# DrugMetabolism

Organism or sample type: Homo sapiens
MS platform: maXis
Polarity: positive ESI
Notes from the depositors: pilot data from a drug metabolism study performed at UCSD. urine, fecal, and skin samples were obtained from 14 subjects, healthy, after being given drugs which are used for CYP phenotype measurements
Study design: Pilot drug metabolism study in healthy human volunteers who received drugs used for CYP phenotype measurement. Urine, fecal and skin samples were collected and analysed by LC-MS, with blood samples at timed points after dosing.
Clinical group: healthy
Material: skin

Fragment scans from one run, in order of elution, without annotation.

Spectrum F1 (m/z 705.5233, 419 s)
m/z 227.1998 I 100
m/z 117.0890 I 17
m/z 173.1510 I 16
m/z 228.2017 I 15
m/z 115.1082 I 15
m/z 175.1296 I 10
m/z 233.1761 I 9
m/z 703.5057 I 6
m/z 325.2724 I 6
m/z 291.2190 I 6
m/z 133.0824 I 5
m/z 309.2790 I 5
m/z 702.5442 I 4
m/z 241.2125 I 4
m/z 647.5541 I 4
m/z 365.1333 I 4
m/z 648.5430 I 4
m/z 326.2758 I 4

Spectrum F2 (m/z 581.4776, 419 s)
m/z 581.4749 I 100
m/z 281.2463 I 12
m/z 263.2370 I 8
m/z 299.2601 I 8
m/z 579.4577 I 7
m/z 411.3678 I 6
m/z 282.2472 I 3
m/z 277.2178 I 3
m/z 111.1138 I 3
m/z 245.2238 I 2
m/z 264.2448 I 2
m/z 109.0954 I 2
m/z 563.5001 I 2
m/z 300.2663 I 2
m/z 412.3634 I 2
m/z 155.1363 I 2
m/z 165.1229 I 2
m/z 280.2611 I 2

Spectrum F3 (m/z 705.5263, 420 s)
m/z 227.2009 I 100
m/z 173.1510 I 31
m/z 117.0871 I 28
m/z 115.1084 I 21
m/z 228.2013 I 16
m/z 175.1303 I 15
m/z 647.5460 I 9
m/z 703.5129 I 8
m/z 702.4963 I 7
m/z 291.2334 I 6
m/z 233.1715 I 6
m/z 465.3367 I 6
m/z 315.2926 I 5
m/z 407.2939 I 4
m/z 101.0903 I 4
m/z 241.2143 I 4
m/z 326.2784 I 4
m/z 118.0901 I 4

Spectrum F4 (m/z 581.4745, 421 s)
m/z 581.4752 I 100
m/z 411.3614 I 14
m/z 579.4655 I 5
m/z 395.3671 I 3
m/z 412.3689 I 2
m/z 135.1140 I 1
m/z 578.6599 I 1
m/z 579.3598 I 1
m/z 165.1284 I 1
m/z 558.0090 I 1
m/z 374.7702 I 1
m/z 412.3090 I 1
m/z 253.2647 I 1
m/z 281.2491 I 1
m/z 297.2396 I 1
m/z 579.6657 I 1
m/z 137.1378 I 1
m/z 139.0804 I 1

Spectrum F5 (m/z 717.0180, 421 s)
m/z 713.5529 I 100
m/z 714.5543 I 60
m/z 115.1092 I 9
m/z 214.1548 I 9
m/z 173.1531 I 8
m/z 81.0247 I 6
m/z 243.1755 I 5
m/z 185.1358 I 5
m/z 324.2613 I 3
m/z 227.1979 I 3
m/z 429.2758 I 3

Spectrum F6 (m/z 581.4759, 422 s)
m/z 581.4748 I 100
m/z 411.3618 I 13
m/z 395.3672 I 3
m/z 412.3616 I 3
m/z 579.4597 I 2
m/z 578.6612 I 2
m/z 579.6673 I 1
m/z 562.5209 I 1
m/z 262.2501 I 1
m/z 189.1105 I 1
m/z 578.4893 I 1
m/z 413.3943 I 1
m/z 228.2068 I 1
m/z 137.1297 I 1
m/z 175.1341 I 1
m/z 413.3601 I 1
m/z 470.9460 I 1
m/z 227.1966 I 1

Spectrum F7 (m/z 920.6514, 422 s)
m/z 917.1194 I 100
m/z 917.6266 I 62
m/z 186.1222 I 58
m/z 117.0875 I 56
m/z 244.1638 I 56
m/z 917.6812 I 55
m/z 272.1830 I 50
m/z 916.6167 I 47
m/z 302.2079 I 46
m/z 157.1189 I 46
m/z 215.1486 I 39
m/z 389.2509 I 39
m/z 563.3809 I 39
m/z 115.0700 I 39
m/z 561.3658 I 37
m/z 273.1844 I 36
m/z 619.4019 I 35
m/z 737.5042 I 35

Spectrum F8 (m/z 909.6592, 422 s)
m/z 233.1747 I 100
m/z 175.1306 I 66
m/z 117.0875 I 56
m/z 291.2157 I 40
m/z 166.1262 I 31
m/z 115.0720 I 30
m/z 262.1988 I 29
m/z 157.1198 I 28
m/z 99.0750 I 27
m/z 137.1048 I 27
m/z 101.0922 I 24
m/z 204.1538 I 20
m/z 108.0809 I 19
m/z 320.2403 I 18
m/z 195.1444 I 17
m/z 349.2604 I 15
m/z 200.1207 I 13
m/z 234.1784 I 13

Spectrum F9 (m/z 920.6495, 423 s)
m/z 917.1166 I 100
m/z 117.0873 I 85
m/z 273.1860 I 69
m/z 175.1310 I 59
m/z 917.6286 I 59
m/z 916.6172 I 58
m/z 115.0707 I 55
m/z 302.2075 I 50
m/z 233.1721 I 48
m/z 737.5008 I 47
m/z 186.1228 I 45
m/z 331.2272 I 44
m/z 679.4589 I 43
m/z 917.6830 I 40
m/z 215.1450 I 39
m/z 447.3005 I 39
m/z 101.0916 I 37
m/z 157.1196 I 37

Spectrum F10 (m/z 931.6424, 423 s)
m/z 931.6403 I 100
m/z 929.6724 I 10
m/z 929.1642 I 9
m/z 928.6524 I 9
m/z 929.5830 I 7
m/z 679.4607 I 6
m/z 186.1224 I 6
m/z 117.0872 I 5
m/z 291.2222 I 5
m/z 928.1793 I 5
m/z 273.1858 I 5
m/z 621.4167 I 4
m/z 175.1315 I 4
m/z 99.0742 I 4
m/z 389.2546 I 3
m/z 927.1777 I 3
m/z 795.5495 I 3
m/z 796.5592 I 3

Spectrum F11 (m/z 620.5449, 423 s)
m/z 227.2009 I 100
m/z 540.0087 I 79
m/z 558.0154 I 31
m/z 477.9916 I 24
m/z 620.5456 I 22
m/z 475.9927 I 21
m/z 287.9454 I 15
m/z 228.2036 I 14
m/z 289.9404 I 13
m/z 393.9716 I 13
m/z 541.0092 I 12
m/z 415.9709 I 11
m/z 351.9594 I 10
m/z 331.9557 I 10
m/z 247.9350 I 9
m/z 245.9369 I 9
m/z 285.9526 I 9
m/z 413.9800 I 9

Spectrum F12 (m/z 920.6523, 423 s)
m/z 273.1877 I 100
m/z 917.1232 I 74
m/z 302.2070 I 73
m/z 244.1669 I 67
m/z 117.0873 I 63
m/z 916.6218 I 62
m/z 175.1308 I 58
m/z 186.1221 I 55
m/z 917.6250 I 46
m/z 331.2302 I 44
m/z 233.1740 I 43
m/z 215.1436 I 42
m/z 115.0724 I 36
m/z 389.2691 I 35
m/z 157.1197 I 34
m/z 917.6885 I 33
m/z 563.3773 I 31
m/z 159.1363 I 29
